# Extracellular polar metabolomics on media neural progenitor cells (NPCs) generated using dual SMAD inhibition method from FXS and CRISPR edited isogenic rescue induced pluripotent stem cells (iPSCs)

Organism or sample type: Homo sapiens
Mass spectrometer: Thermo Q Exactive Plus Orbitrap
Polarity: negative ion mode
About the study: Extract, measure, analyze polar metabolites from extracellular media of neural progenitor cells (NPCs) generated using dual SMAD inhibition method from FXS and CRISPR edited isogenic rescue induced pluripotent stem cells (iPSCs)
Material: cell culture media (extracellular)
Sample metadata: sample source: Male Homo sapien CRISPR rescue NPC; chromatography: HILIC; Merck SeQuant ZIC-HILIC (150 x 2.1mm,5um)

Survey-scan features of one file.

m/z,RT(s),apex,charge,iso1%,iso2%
134.972,277,8.9e4,-,-,-
326.125,277,8.0e4,-,-,-
256.919,277,7.2e4,-,-,-
251.079,278,6.7e4,-,-,-
170.081,278,6.5e4,-,-,-
206.046,278,6.2e4,-,-,-
190.036,279,2.0e5,-,-,-
186.041,279,7.4e4,-,-,-
154.050,279,6.5e4,-,-,-
166.017,281,6.3e5,-,-,-
115.002,281,4.7e5,-,-,-
130.050,281,1.4e5,-,-,-
181.050,281,1.2e5,-,-,-
136.990,281,1.1e5,-,-,-
100.003,281,8.0e4,-,-,-
137.986,281,7.2e4,-,-,-
127.003,281,6.9e4,-,-,-
167.045,281,5.9e4,-,-,-
80.964,282,7.1e5,-,-,-
112.050,282,2.6e5,-,-,-
197.082,282,1.1e5,-,-,-
165.041,282,1.1e5,-,-,-
190.061,282,9.2e4,-,-,-
219.088,282,9.1e4,-,-,-
137.046,282,8.9e4,-,-,-
121.003,282,8.6e4,-,-,-
174.041,282,8.6e4,-,-,-
119.043,282,8.0e4,-,-,-
229.072,282,6.8e4,-,-,-
270.111,282,6.7e4,-,-,-
80.010,282,6.4e4,-,-,-
129.091,284,2.2e5,-,-,-
121.028,284,1.9e5,-,-,-
190.017,284,9.7e4,-,-,-
114.935,284,7.8e4,-,-,-
157.086,284,7.4e4,-,-,-
139.974,284,6.1e4,-,-,-
462.174,284,5.9e4,1,19,-
122.024,285,2.1e5,-,-,-
164.063,285,1.2e5,-,-,-
153.055,285,7.9e4,-,-,-
164.034,285,6.6e4,-,-,-
196.028,287,1.4e5,-,-,-
98.035,287,1.4e5,-,-,-
115.050,287,1.2e5,-,-,-
144.066,287,1.1e5,-,-,-
115.014,287,1.1e5,-,-,-
137.071,287,1.0e5,-,-,-
215.093,287,8.9e4,-,-,-
146.045,287,8.6e4,-,-,-
72.008,287,8.5e4,-,-,-
171.077,287,7.8e4,-,-,-
132.867,287,6.4e4,-,-,-
117.927,287,6.0e4,-,-,-
164.078,288,2.0e5,-,-,-
205.159,288,1.6e5,-,-,-
166.075,288,1.1e5,-,-,-
100.984,288,1.0e5,-,-,-
375.160,288,9.7e4,-,-,-
243.062,288,7.4e5,1,10,1
408.142,288,5.5e5,1,20,2
279.039,288,2.8e5,1,7,33
306.058,288,7.7e4,-,-,-
351.133,289,5.5e5,1,20,3
340.033,289,1.6e5,1,11,-
187.097,289,6.6e4,-,-,-
78.958,289,6.0e4,-,-,-
293.176,291,3.2e5,-,-,-
102.055,291,2.3e5,-,-,-
416.015,291,2.1e5,1,22,10
192.066,291,1.6e5,-,-,-
165.067,291,1.5e5,-,-,-
398.004,291,1.2e5,1,23,13
162.055,291,8.7e4,-,-,-
155.070,291,8.5e4,-,-,-
360.019,291,6.5e4,-,-,-
339.038,291,3.4e5,1,12,5
180.066,292,2.1e5,-,-,-
238.128,292,1.5e5,-,-,-
103.998,292,1.2e5,-,-,-
431.169,292,9.1e4,-,-,-
84.044,292,7.3e4,-,-,-
76.003,294,2.7e5,-,-,-
205.072,294,1.5e5,-,-,-
178.061,294,1.5e5,-,-,-
204.063,294,1.5e5,-,-,-
104.024,294,1.3e5,-,-,-
180.077,294,1.2e5,-,-,-
164.057,294,1.2e5,-,-,-
170.046,294,1.2e5,-,-,-
215.093,294,1.0e5,-,-,-
187.073,294,9.9e4,-,-,-
136.014,294,9.9e4,-,-,-
79.029,294,9.9e4,-,-,-
158.054,294,9.3e4,-,-,-
220.083,294,8.9e4,-,-,-
94.991,294,8.5e4,-,-,-
197.092,294,7.7e4,-,-,-
207.088,294,7.3e4,-,-,-
187.081,294,7.3e4,-,-,-
